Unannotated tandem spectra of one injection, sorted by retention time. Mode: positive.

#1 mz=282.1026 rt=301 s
|m/z (Th)|Int.|
|:-:|:-:|
|91.0422|219|
|95.9620|148|
|96.9269|180|
|102.0327|202|
|103.0461|355|
|104.0484|191|
|106.9124|93|
|109.0422|235|
|118.0807|229|
|119.0299|973|
|123.0689|328|
|125.0430|180|
|136.0582|623|
|137.0402|158|
|145.1001|175|
|159.0629|279|
|164.9720|180|
|169.0557|120|
|183.8273|109|
|236.8207|148|
|263.0886|148|
|263.7948|71|
|264.8192|55|
|264.9549|87|
|265.1066|601|
|265.7867|87|
|266.1010|240|
|282.1034|1000|

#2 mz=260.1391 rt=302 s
|m/z (Th)|Int.|
|:-:|:-:|
|93.0532|37|
|95.0548|41|
|101.9352|40|
|103.0704|37|
|104.0502|89|
|107.0758|58|
|110.0646|38|
|111.1085|37|
|115.0489|80|
|116.0490|35|
|118.0552|53|
|120.0541|37|
|121.0768|60|
|124.0774|34|
|130.0566|35|
|134.0581|75|
|137.0609|32|
|138.0515|35|
|139.0618|39|
|142.0641|36|
|144.0729|39|
|145.0729|64|
|147.1266|33|
|172.1002|81|
|227.0892|37|
|242.1304|87|
|258.1081|215|
|260.1388|1000|

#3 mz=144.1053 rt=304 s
|m/z (Th)|Int.|
|:-:|:-:|
|95.9876|178|
|111.9020|139|
|112.0214|1000|
|113.0209|743|
|114.0473|89|
|115.0494|396|
|117.0648|465|
|118.0718|356|
|127.0365|346|
|127.9980|109|

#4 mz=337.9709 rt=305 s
|m/z (Th)|Int.|
|:-:|:-:|
|100.0659|928|
|112.0942|386|
|120.0466|530|
|123.0863|410|
|127.0383|1000|
|133.0932|530|
|145.0669|506|
|152.0598|542|
|278.1143|916|
|278.3461|181|
|278.7354|241|
|285.8459|96|
|289.1258|434|
|291.0045|458|
|296.0403|555|
|301.1115|446|
|308.9650|374|
|311.0226|446|
|313.1082|60|
|315.0584|169|
|319.0238|313|
|321.2823|157|
|322.1173|530|
|336.1260|759|

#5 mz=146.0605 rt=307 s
|m/z (Th)|Int.|
|:-:|:-:|
|89.0311|333|
|91.0512|1000|
|94.0644|464|
|102.0876|572|
|103.0927|393|
|104.0454|333|
|112.0212|524|
|113.0298|512|
|118.0642|405|
|119.0617|286|
|127.0901|310|
|144.0648|583|

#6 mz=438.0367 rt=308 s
|m/z (Th)|Int.|
|:-:|:-:|
|95.0613|186|
|98.0506|195|
|111.9186|174|
|119.0312|216|
|120.0382|203|
|136.0637|233|
|232.9684|161|
|260.1173|169|
|265.0645|182|
|267.9694|271|
|270.9811|144|
|282.1044|178|
|283.0991|140|
|290.9798|144|
|303.1083|144|
|321.9781|309|
|322.9838|716|
|323.9917|191|
|327.0395|250|
|337.9699|1000|
|338.9859|199|
|340.0003|144|
|340.1600|199|
|341.0131|301|
|364.0187|242|
|378.1016|169|
|394.0616|174|
|436.1573|165|

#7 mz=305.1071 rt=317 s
|m/z (Th)|Int.|
|:-:|:-:|
|97.0424|35|
|104.0638|35|
|106.0892|46|
|107.0452|66|
|109.0784|41|
|110.0674|58|
|119.0315|45|
|121.0257|78|
|122.0674|35|
|123.0703|154|
|124.0929|31|
|125.0545|39|
|136.0591|146|
|176.0526|38|
|260.0834|58|
|261.9721|44|
|269.0481|32|
|271.1651|33|
|272.1355|35|
|277.1140|405|
|278.1107|49|
|279.0312|35|
|279.1315|44|
|280.1143|39|
|282.9500|32|
|286.0868|62|
|287.1188|43|
|305.1059|1000|

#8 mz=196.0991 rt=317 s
|m/z (Th)|Int.|
|:-:|:-:|
|91.0481|167|
|93.0531|337|
|94.0224|302|
|95.0805|182|
|97.0281|456|
|105.0772|163|
|106.0721|234|
|107.0495|218|
|107.9844|123|
|108.8737|79|
|108.9891|71|
|109.0752|202|
|117.0734|167|
|118.0899|63|
|119.0845|171|
|121.0154|67|
|121.9399|67|
|122.0548|1000|
|139.0452|127|
|165.0715|194|

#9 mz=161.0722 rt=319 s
|m/z (Th)|Int.|
|:-:|:-:|
|89.0355|428|
|102.0824|421|
|103.0503|365|
|104.0491|357|
|106.0597|1000|
|116.0486|968|
|120.0424|643|
|133.0167|56|

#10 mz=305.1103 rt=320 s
|m/z (Th)|Int.|
|:-:|:-:|
|98.0169|20|
|106.0596|19|
|107.0656|26|
|108.0470|42|
|110.0651|25|
|111.0355|37|
|113.0750|29|
|118.0623|27|
|121.0630|37|
|122.0724|42|
|123.0785|215|
|124.0933|33|
|136.0625|33|
|138.0296|29|
|138.1795|25|
|259.1045|26|
|260.0850|46|
|261.0906|38|
|262.1321|16|
|271.2031|41|
|273.0751|27|
|276.1413|22|
|277.1068|527|
|278.1150|71|
|287.1345|24|
|288.0938|41|
|288.1867|23|
|305.1064|1000|

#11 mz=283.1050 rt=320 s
|m/z (Th)|Int.|
|:-:|:-:|
|91.0468|172|
|95.0841|168|
|102.0315|141|
|103.0651|121|
|104.8933|35|
|107.0499|191|
|108.0971|55|
|110.0822|105|
|112.0439|215|
|120.0787|191|
|121.0662|266|
|123.0622|188|
|129.9818|43|
|130.0620|293|
|143.9965|27|
|263.0834|312|
|264.1246|141|
|266.1216|160|
|269.0060|43|
|269.1517|109|
|281.1333|109|
|283.1082|1000|

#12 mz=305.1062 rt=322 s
|m/z (Th)|Int.|
|:-:|:-:|
|82.0920|18|
|95.0552|18|
|97.0116|31|
|104.0501|17|
|107.0501|53|
|111.0254|29|
|113.0580|15|
|115.9555|21|
|119.0468|16|
|120.0466|19|
|122.0612|29|
|123.0762|25|
|130.0284|14|
|138.0388|16|
|148.0183|18|
|157.8398|24|
|260.0919|17|
|263.9828|20|
|277.1088|416|
|278.1181|118|
|279.1090|64|
|286.1314|21|
|287.1258|52|
|288.1067|27|
|289.1158|19|
|290.0733|22|
|303.1435|16|
|305.1061|1000|

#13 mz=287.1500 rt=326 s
|m/z (Th)|Int.|
|:-:|:-:|
|97.0347|15|
|98.0685|12|
|103.0535|61|
|105.0615|9|
|106.0679|19|
|107.0515|10|
|109.0547|16|
|110.0898|13|
|115.0485|9|
|116.0539|10|
|122.0732|51|
|123.0785|17|
|128.0414|12|
|139.0996|23|
|144.0557|11|
|154.0568|13|
|240.0556|11|
|241.1566|12|
|253.1068|12|
|257.0552|12|
|267.1109|23|
|269.2040|8|
|270.1216|11|
|271.0989|64|
|272.1256|15|
|280.9023|9|
|285.0963|8|
|287.1494|1000|

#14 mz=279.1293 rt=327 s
|m/z (Th)|Int.|
|:-:|:-:|
|47.0166|27|
|79.0061|15|
|98.0588|93|
|103.0486|84|
|105.0619|113|
|107.0646|138|
|110.0540|57|
|118.0459|27|
|130.0568|84|
|131.0580|268|
|132.0704|408|
|133.0441|115|
|136.0840|86|
|146.9840|20|
|147.0931|1000|
|148.0965|339|
|185.0960|106|
|203.1051|71|
|259.2874|93|
|263.0895|209|
|270.0304|29|
|277.1186|142|

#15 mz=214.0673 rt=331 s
|m/z (Th)|Int.|
|:-:|:-:|
|69.8840|228|
|89.0330|228|
|92.0398|234|
|95.0206|203|
|96.0763|228|
|97.0739|449|
|100.0417|209|
|102.0452|304|
|103.0536|323|
|104.0539|266|
|104.9999|165|
|107.0444|430|
|110.0838|146|
|114.0332|468|
|115.0775|260|
|116.0516|1000|
|117.0716|285|
|119.0471|234|
|127.0755|285|
|130.0271|285|
|132.0473|285|
|141.0910|266|
|143.0742|146|
|154.0668|380|
|162.0565|335|
|168.0134|215|
|170.0570|380|
|187.0477|152|

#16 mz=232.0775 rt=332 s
|m/z (Th)|Int.|
|:-:|:-:|
|89.0331|101|
|90.0325|87|
|92.0448|29|
|95.0191|293|
|96.0068|97|
|97.0097|24|
|102.0327|128|
|104.0282|55|
|114.0333|71|
|115.0463|23|
|116.0494|1000|
|117.0490|190|
|120.0433|111|
|128.0435|29|
|129.0454|104|
|130.0376|344|
|131.0440|35|
|132.0466|47|
|134.0591|107|
|144.0534|47|
|145.0416|28|
|146.0272|84|
|157.0762|28|
|162.0543|201|
|163.0607|34|
|187.0516|83|
|214.0663|182|
|215.0640|41|

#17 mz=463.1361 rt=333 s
|m/z (Th)|Int.|
|:-:|:-:|
|92.0433|100|
|95.0177|106|
|96.9974|59|
|98.0514|65|
|114.0173|52|
|116.0451|121|
|120.0407|251|
|123.0819|180|
|143.0530|70|
|144.0464|161|
|145.0445|200|
|146.0266|698|
|147.0239|59|
|147.0865|54|
|162.0550|954|
|163.0599|77|
|169.0454|53|
|171.0519|64|
|187.0533|752|
|214.0626|1000|
|215.0681|65|
|232.0702|760|
|233.0936|58|
|277.0854|56|
|281.0379|74|
|288.1295|53|
|304.0990|57|
|334.0736|130|

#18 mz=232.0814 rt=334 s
|m/z (Th)|Int.|
|:-:|:-:|
|89.0338|159|
|90.0326|82|
|92.0439|85|
|95.0204|309|
|96.0087|98|
|102.0319|89|
|104.0275|39|
|114.0313|69|
|116.0487|1000|
|117.0493|145|
|119.0568|19|
|120.0423|81|
|129.0441|87|
|130.0371|261|
|131.0379|18|
|132.0464|31|
|134.0604|91|
|143.0639|33|
|144.0473|51|
|145.0408|22|
|146.0266|95|
|154.0506|15|
|157.0783|21|
|162.0568|212|
|163.0603|28|
|187.0525|74|
|214.0655|136|
|215.0647|34|

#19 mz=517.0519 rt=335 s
|m/z (Th)|Int.|
|:-:|:-:|
|107.0482|153|
|136.0645|137|
|186.9063|137|
|254.0593|137|
|269.1825|134|
|272.0014|178|
|281.9848|143|
|284.1152|169|
|285.1139|172|
|285.9981|312|
|286.1670|146|
|287.1492|398|
|288.0789|302|
|292.0074|143|
|293.0758|140|
|304.0060|239|
|327.0124|169|
|355.9411|153|
|383.0363|166|
|411.0655|140|
|420.9865|150|
|454.0554|287|
|455.0573|672|
|480.0431|156|
|481.0329|1000|
|482.0199|318|
|484.1208|150|
|514.1254|143|

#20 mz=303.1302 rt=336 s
|m/z (Th)|Int.|
|:-:|:-:|
|107.0353|30|
|109.0752|23|
|115.0520|128|
|120.0381|41|
|123.0777|121|
|124.0522|43|
|130.0613|49|
|136.0579|72|
|139.0715|28|
|143.0631|49|
|204.0977|30|
|220.0864|40|
|221.1597|31|
|223.0817|23|
|259.1715|30|
|261.0411|22|
|265.8863|22|
|266.1303|31|
|266.9385|19|
|272.1175|34|
|275.0484|30|
|284.0880|34|
|285.1219|1000|
|286.1214|339|
|287.1131|69|
|288.0781|33|
|301.1559|34|
|303.1342|568|

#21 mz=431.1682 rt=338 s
|m/z (Th)|Int.|
|:-:|:-:|
|99.9465|207|
|109.0996|211|
|118.0651|313|
|119.0368|234|
|132.0400|1000|
|136.0802|172|
|138.1234|172|
|150.0618|282|
|175.0919|185|
|257.1216|141|
|272.1340|216|
|273.9728|141|
|280.1354|137|
|289.0173|176|
|291.0948|154|
|295.1674|181|
|298.0978|189|
|304.0055|115|
|307.1040|141|
|310.0870|194|
|318.9834|141|
|351.0031|115|
|378.1024|137|
|381.1605|141|
|398.0956|115|
|402.0421|163|
|413.2379|176|
|416.0923|163|

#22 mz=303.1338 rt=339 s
|m/z (Th)|Int.|
|:-:|:-:|
|92.0474|46|
|94.0204|20|
|95.0553|21|
|107.0601|22|
|115.0495|67|
|117.0618|25|
|123.0760|74|
|136.0633|31|
|140.0899|26|
|144.0830|16|
|156.0756|25|
|167.0695|27|
|168.0811|17|
|195.0968|31|
|229.1258|22|
|267.0918|17|
|268.1418|18|
|270.0848|25|
|284.1119|21|
|284.8472|21|
|284.9757|24|
|285.1250|1000|
|285.9230|23|
|286.1256|351|
|287.1303|27|
|288.0763|31|
|300.0870|21|
|303.1341|520|

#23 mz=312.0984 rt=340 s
|m/z (Th)|Int.|
|:-:|:-:|
|96.0752|880|
|101.0745|1000|
|103.0571|500|
|105.0744|860|
|107.0680|960|
|108.1167|240|
|111.1252|680|
|113.0893|780|
|120.0727|740|
|123.1480|120|
|132.0419|640|
|154.0686|860|
|187.0517|960|
|199.1389|500|
|265.0552|320|
|267.1537|620|
|270.0740|600|
|273.1565|540|
|282.1301|560|
|286.1476|620|
|294.0644|700|
|298.1198|300|
|310.1717|160|
|310.3416|200|

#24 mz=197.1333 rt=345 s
|m/z (Th)|Int.|
|:-:|:-:|
|91.0453|89|
|94.0635|151|
|97.0851|98|
|98.0540|278|
|99.0592|113|
|100.0711|1000|
|101.0758|102|
|105.0737|138|
|106.0721|206|
|108.0574|91|
|109.0846|367|
|110.0595|168|
|111.0391|170|
|112.0245|253|
|112.1059|115|
|117.0771|98|
|118.0623|198|
|122.0997|187|
|124.1138|603|
|125.0710|208|
|127.0852|89|
|136.0676|172|
|137.0528|123|
|152.1210|98|
|154.0806|446|
|168.0686|104|
|169.1328|180|
|170.0936|91|

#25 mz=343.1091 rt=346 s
|m/z (Th)|Int.|
|:-:|:-:|
|103.0478|296|
|107.0555|482|
|110.0621|333|
|121.0541|432|
|125.0670|457|
|133.0395|395|
|153.0504|284|
|158.0693|494|
|178.0695|729|
|179.0525|420|
|254.0214|370|
|266.0956|420|
|269.1152|518|
|269.2463|432|
|277.1402|432|
|282.1429|284|
|284.0974|482|
|285.1361|445|
|298.1368|518|
|301.1138|654|
|304.0474|346|
|305.0244|494|
|310.0751|346|
|324.1024|482|
|327.1156|420|
|328.1575|395|
|341.1472|1000|
|341.2870|407|

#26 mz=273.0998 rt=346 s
|m/z (Th)|Int.|
|:-:|:-:|
|94.0595|750|
|95.0062|567|
|107.0611|700|
|108.0754|367|
|112.0863|517|
|115.0491|550|
|123.0591|800|
|128.0469|750|
|130.1547|683|
|145.0742|733|
|150.0634|1000|
|167.0561|533|
|172.1012|633|
|245.1850|650|
|247.8791|300|
|255.7322|117|

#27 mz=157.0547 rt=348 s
|m/z (Th)|Int.|
|:-:|:-:|
|98.0917|1000|
|99.0828|367|
|102.0382|395|
|111.0588|330|
|118.0579|303|
|120.0906|404|
|128.0446|376|
|131.0712|376|

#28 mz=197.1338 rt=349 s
|m/z (Th)|Int.|
|:-:|:-:|
|95.0704|111|
|96.0431|52|
|97.0664|263|
|98.0546|417|
|100.0712|1000|
|104.0479|99|
|106.0629|84|
|107.0506|87|
|107.1047|60|
|108.0668|70|
|109.0830|263|
|112.1152|81|
|113.0176|67|
|113.0718|92|
|115.0365|66|
|116.0478|52|
|124.1088|639|
|125.0599|85|
|126.0278|62|
|127.0813|66|
|135.0892|156|
|136.0919|70|
|138.0777|64|
|141.1401|92|
|153.0733|86|
|154.0726|141|
|156.0755|71|
|169.1312|161|

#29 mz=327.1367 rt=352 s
|m/z (Th)|Int.|
|:-:|:-:|
|105.0818|708|
|106.0689|625|
|107.0595|583|
|120.0542|528|
|121.0521|250|
|122.0703|389|
|123.0784|542|
|131.0566|764|
|147.0658|514|
|251.0938|222|
|261.1105|514|
|263.1002|555|
|264.0233|555|
|268.9471|542|
|287.0260|430|
|293.1118|361|
|296.0808|375|
|298.0668|389|
|299.1652|403|
|300.1274|958|
|301.1407|333|
|306.1337|486|
|307.1511|361|
|309.1150|764|
|310.1129|514|
|311.1320|292|
|312.0302|458|
|325.1364|1000|

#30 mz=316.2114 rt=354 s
|m/z (Th)|Int.|
|:-:|:-:|
|91.0526|107|
|99.0356|113|
|102.0910|1000|
|107.0439|102|
|110.1044|136|
|115.0438|113|
|124.0573|68|
|128.0650|131|
|139.0540|126|
|145.1008|126|
|149.0498|68|
|257.1268|63|
|268.0765|102|
|274.0171|113|
|277.0558|92|
|280.1931|97|
|282.0744|55|
|284.0948|220|
|291.9375|55|
|295.0666|94|
|296.1567|92|
|297.1069|225|
|298.1297|86|
|299.0985|173|
|299.2700|76|
|299.7261|94|
|300.1223|71|
|314.0907|134|

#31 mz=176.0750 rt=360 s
|m/z (Th)|Int.|
|:-:|:-:|
|91.0489|351|
|100.0720|324|
|103.0481|114|
|104.0551|1000|
|105.0426|298|
|106.0800|404|
|115.0569|281|
|117.0661|342|
|119.9567|228|
|120.0538|886|
|128.0643|421|
|129.0407|605|
|130.0599|447|
|134.0706|360|
|144.0754|316|
|148.0883|281|

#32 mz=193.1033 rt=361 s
|m/z (Th)|Int.|
|:-:|:-:|
|91.0507|153|
|95.0812|176|
|102.0390|431|
|102.1221|46|
|103.0526|1000|
|104.0528|463|
|105.0804|259|
|105.8966|139|
|106.0564|560|
|107.0820|51|
|116.0482|93|
|117.0574|746|
|118.0541|356|
|120.0594|194|
|125.0278|162|
|130.0683|681|
|131.0633|181|
|131.9375|42|
|132.0812|731|
|133.0828|162|
|134.0882|208|
|135.0978|315|
|146.0494|125|
|147.0891|213|
|147.9779|69|
|148.0745|199|
|158.0614|227|
|174.0947|213|

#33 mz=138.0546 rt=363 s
|m/z (Th)|Int.|
|:-:|:-:|
|92.0411|339|
|96.0405|677|
|120.0411|1000|
|121.0586|173|

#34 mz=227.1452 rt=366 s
|m/z (Th)|Int.|
|:-:|:-:|
|91.0440|167|
|97.0847|124|
|98.0384|145|
|99.0723|158|
|106.0684|179|
|107.0602|115|
|108.0882|115|
|111.0631|162|
|113.0602|466|
|113.9045|90|
|114.0514|1000|
|115.0668|453|
|116.0147|43|
|122.0106|150|
|126.0480|171|
|127.0493|141|
|128.0554|282|
|129.0552|205|
|136.1113|402|
|139.0502|128|
|145.0701|43|
|153.1295|171|
|154.0666|329|
|156.0659|175|
|166.0551|214|
|182.0804|162|
|188.9137|201|
|211.1117|90|

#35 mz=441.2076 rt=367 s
|m/z (Th)|Int.|
|:-:|:-:|
|107.0879|536|
|108.0425|667|
|113.0068|524|
|121.0566|571|
|122.0607|393|
|130.0503|476|
|144.1619|464|
|155.0590|500|
|265.0785|476|
|271.1433|476|
|276.1249|393|
|290.1470|393|
|291.0763|452|
|304.1340|488|
|318.0003|393|
|343.1458|405|
|353.9510|488|
|369.0668|405|
|377.1161|595|
|379.1480|595|
|382.1804|428|
|395.1366|536|
|407.1377|417|
|417.0785|417|
|425.1158|940|
|439.1624|1000|
|439.3627|428|
|441.2041|905|

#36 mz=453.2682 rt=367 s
|m/z (Th)|Int.|
|:-:|:-:|
|95.0168|236|
|97.0598|312|
|106.0587|274|
|109.1180|268|
|113.0720|503|
|114.0574|1000|
|117.0521|331|
|136.0569|458|
|148.0775|376|
|154.1181|306|
|227.1267|274|
|261.1502|255|
|263.0923|268|
|264.1244|312|
|266.1224|255|
|277.1713|242|
|296.1346|268|
|298.1178|268|
|299.0778|236|
|307.1105|236|
|317.1369|242|
|319.0558|242|
|320.1610|236|
|325.1128|261|
|336.0723|395|
|366.0866|248|
|413.0929|255|
|425.1612|293|

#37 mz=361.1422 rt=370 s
|m/z (Th)|Int.|
|:-:|:-:|
|91.0500|106|
|92.0564|51|
|93.0635|113|
|94.0654|37|
|99.0372|24|
|103.0517|314|
|121.0646|1000|
|122.0642|151|
|132.0967|24|
|136.0685|82|
|137.0745|24|
|138.0919|22|
|148.0402|22|
|180.0994|29|
|198.0825|24|
|269.0918|86|
|270.0956|57|
|271.0966|24|
|287.1054|243|
|288.1091|232|
|289.1115|57|
|295.1051|26|
|304.1412|22|
|311.1150|25|
|313.1380|51|
|323.1655|24|
|344.1935|25|
|359.1160|25|

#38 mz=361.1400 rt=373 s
|m/z (Th)|Int.|
|:-:|:-:|
|91.0495|62|
|93.0641|40|
|94.0759|46|
|103.0531|222|
|104.0645|24|
|107.0686|17|
|108.0804|55|
|109.0777|16|
|120.0401|30|
|121.0646|1000|
|122.0652|141|
|134.0500|15|
|136.0752|81|
|137.0737|36|
|138.0834|21|
|148.0368|20|
|180.1118|16|
|196.1014|19|
|251.0806|26|
|269.0930|221|
|270.0983|110|
|285.1150|16|
|287.0981|330|
|288.1093|360|
|289.1024|42|
|308.0796|13|
|359.1690|15|
|361.1375|99|

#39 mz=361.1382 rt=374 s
|m/z (Th)|Int.|
|:-:|:-:|
|91.0500|47|
|93.0566|15|
|94.0641|59|
|99.0334|20|
|103.0526|221|
|104.0564|37|
|107.0804|17|
|108.0814|104|
|111.0625|15|
|120.0458|32|
|121.0645|1000|
|122.0632|141|
|123.0723|36|
|135.0692|27|
|136.0744|149|
|138.0908|51|
|149.0703|78|
|180.1106|19|
|182.0869|18|
|251.0761|19|
|269.0945|253|
|270.0964|259|
|287.1043|371|
|288.1092|714|
|289.1170|117|
|290.1207|28|
|359.1494|26|
|361.1407|164|

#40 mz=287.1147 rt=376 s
|m/z (Th)|Int.|
|:-:|:-:|
|89.0326|79|
|93.0783|54|
|104.0522|102|
|105.0398|136|
|107.0600|271|
|108.0725|134|
|109.0638|56|
|115.0509|65|
|116.0574|111|
|118.0649|63|
|119.0431|86|
|121.0618|67|
|123.0740|86|
|129.0527|88|
|131.0720|63|
|136.0571|67|
|151.0884|73|
|162.0590|109|
|168.0558|88|
|185.0578|63|
|252.0897|109|
|268.1118|65|
|269.1319|1000|
|270.1294|507|
|271.1050|240|
|272.1026|123|
|284.2864|50|
|285.1248|90|

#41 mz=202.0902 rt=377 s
|m/z (Th)|Int.|
|:-:|:-:|
|89.0344|396|
|91.0478|1000|
|94.0769|311|
|95.0771|330|
|98.0880|727|
|99.9826|170|
|100.0999|104|
|105.0669|858|
|108.0492|94|
|112.0683|358|
|115.0492|425|
|117.0732|557|
|120.0449|623|
|128.0601|208|
|129.0653|330|
|130.0633|396|
|131.0631|302|
|143.1135|472|

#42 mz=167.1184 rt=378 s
|m/z (Th)|Int.|
|:-:|:-:|
|94.9843|137|
|97.0284|315|
|98.0534|384|
|104.0362|103|
|107.0522|144|
|115.0558|1000|
|122.0739|240|
|123.0919|925|
|124.0278|294|
|129.0584|212|
|132.0450|247|
|141.0029|116|
|149.1213|315|
|150.1014|247|
|152.0941|322|

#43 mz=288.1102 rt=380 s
|m/z (Th)|Int.|
|:-:|:-:|
|91.0548|100|
|106.0235|111|
|107.0502|1000|
|110.0858|103|
|111.0775|125|
|121.0455|120|
|130.0624|156|
|143.0747|139|
|144.0877|109|
|159.0490|100|
|162.0412|150|
|183.1044|159|
|197.0793|114|
|204.0216|86|
|207.0888|137|
|208.1050|111|
|209.1211|95|
|251.1270|242|
|252.0473|145|
|256.1626|95|
|257.1138|142|
|258.1261|142|
|269.1175|663|
|270.0854|240|
|271.0966|189|
|272.1216|320|
|284.1526|106|
|286.1329|145|

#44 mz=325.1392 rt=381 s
|m/z (Th)|Int.|
|:-:|:-:|
|93.0660|104|
|94.0555|106|
|96.0470|93|
|100.0668|111|
|101.0596|96|
|115.0520|121|
|117.0571|217|
|118.0613|210|
|119.0455|139|
|120.0725|99|
|122.0487|109|
|130.0635|669|
|131.0694|212|
|132.0816|252|
|136.0609|1000|
|137.0615|270|
|143.0658|136|
|144.0771|197|
|145.0659|182|
|149.0629|116|
|267.0829|104|
|275.9593|99|
|305.2742|129|
|308.1835|106|
|308.2735|126|
|309.0855|184|
|323.1354|177|
|323.2675|106|

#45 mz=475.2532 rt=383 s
|m/z (Th)|Int.|
|:-:|:-:|
|103.0501|78|
|114.0901|74|
|122.0925|200|
|123.0965|74|
|130.0381|126|
|172.0097|74|
|249.1209|997|
|280.0484|81|
|290.1525|484|
|291.1552|148|
|295.0939|84|
|299.0538|359|
|304.0745|102|
|320.0507|74|
|328.1834|78|
|343.1265|79|
|358.1690|81|
|388.1075|83|
|406.1201|231|
|407.1209|88|
|415.2293|88|
|429.1210|126|
|432.1248|83|
|433.0992|1000|
|434.1001|202|
|435.1051|91|
|445.5071|91|
|451.1296|190|

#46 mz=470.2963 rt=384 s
|m/z (Th)|Int.|
|:-:|:-:|
|95.0104|477|
|105.0671|367|
|111.0932|422|
|123.1204|339|
|126.1444|404|
|136.1262|486|
|150.0479|367|
|153.1340|707|
|182.1165|321|
|207.2544|395|
|228.1311|376|
|255.0407|449|
|284.1243|339|
|291.1481|358|
|299.0733|376|
|300.1208|477|
|316.0617|431|
|318.0322|330|
|330.1660|486|
|331.0649|367|
|345.2767|395|
|348.1422|523|
|388.1043|1000|
|404.1903|404|
|405.1108|321|
|406.1096|542|
|433.0870|615|
|468.3004|385|

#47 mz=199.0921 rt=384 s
|m/z (Th)|Int.|
|:-:|:-:|
|101.0322|50|
|102.0452|44|
|103.0499|159|
|104.0457|35|
|113.0401|28|
|114.0451|36|
|115.0526|62|
|116.0503|25|
|117.0599|53|
|119.0483|42|
|125.0401|53|
|126.0471|370|
|127.0530|1000|
|128.0504|821|
|129.0460|256|
|130.0521|57|
|140.0497|39|
|142.0544|21|
|145.0647|190|
|146.0609|170|
|153.0601|305|
|154.0653|694|
|155.0630|926|
|156.0619|105|
|179.0550|43|
|180.0592|32|
|181.0785|588|
|182.0849|59|

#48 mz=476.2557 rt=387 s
|m/z (Th)|Int.|
|:-:|:-:|
|130.0471|249|
|248.0582|104|
|249.1187|1000|
|250.1248|391|
|252.0518|233|
|276.0411|89|
|290.1424|314|
|291.1388|142|
|299.0717|112|
|300.0643|135|
|311.1053|79|
|322.0819|240|
|348.0786|74|
|360.1057|72|
|364.1113|86|
|392.1154|95|
|408.1090|75|
|413.0451|119|
|414.1391|74|
|421.1151|75|
|433.0965|218|
|434.1141|88|
|435.1052|74|
|438.2827|84|
|445.1518|72|
|451.1106|128|
|457.1830|116|
|474.1423|75|

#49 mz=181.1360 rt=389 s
|m/z (Th)|Int.|
|:-:|:-:|
|91.0556|333|
|94.0638|825|
|95.0555|817|
|103.0461|367|
|107.0439|383|
|108.0697|317|
|109.0263|258|
|113.0546|458|
|114.0334|392|
|115.0514|358|
|116.9680|342|
|117.0618|267|
|121.0619|1000|
|122.0595|358|
|125.0900|525|
|130.0600|417|
|135.0887|375|
|136.0937|450|
|154.0517|225|
|164.0761|250|

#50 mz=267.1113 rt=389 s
|m/z (Th)|Int.|
|:-:|:-:|
|93.0682|134|
|96.0749|148|
|103.0499|172|
|107.0477|107|
|108.0540|113|
|110.0571|165|
|115.0558|268|
|116.0462|158|
|118.0630|89|
|119.0499|69|
|121.0688|117|
|123.9160|69|
|130.0665|602|
|131.0407|117|
|145.0814|127|
|153.0568|141|
|167.1616|34|
|227.1235|107|
|264.8862|38|
|265.1035|1000|
|265.2995|124|

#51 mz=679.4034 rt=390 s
|m/z (Th)|Int.|
|:-:|:-:|
|227.1360|336|
|293.1190|322|
|301.0652|379|
|304.1453|357|
|306.0534|322|
|308.0490|878|
|315.8393|300|
|324.0583|300|
|326.0653|1000|
|338.0541|457|
|340.0445|343|
|364.0769|307|
|379.0927|486|
|414.1301|371|
|418.1305|322|
|438.1266|343|
|450.0641|421|
|450.3472|371|
|452.0626|586|
|453.1414|379|
|453.2773|386|
|454.1391|721|
|455.1420|457|
|476.2300|322|
|480.0463|350|
|564.1846|329|
|593.8900|314|
|663.4738|322|

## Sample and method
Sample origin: Bacteria (unidentified marine isolate)
Acquired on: micrOTOF-Q II
Preparation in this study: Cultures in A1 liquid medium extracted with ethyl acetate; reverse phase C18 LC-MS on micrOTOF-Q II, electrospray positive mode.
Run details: insecticidal activity class: C; method: C18 reverse phase, ESI positive, micrOTOF-Q II; medium: A1 liquid medium; extract: ethyl acetate; material: bacterial culture extract
Study: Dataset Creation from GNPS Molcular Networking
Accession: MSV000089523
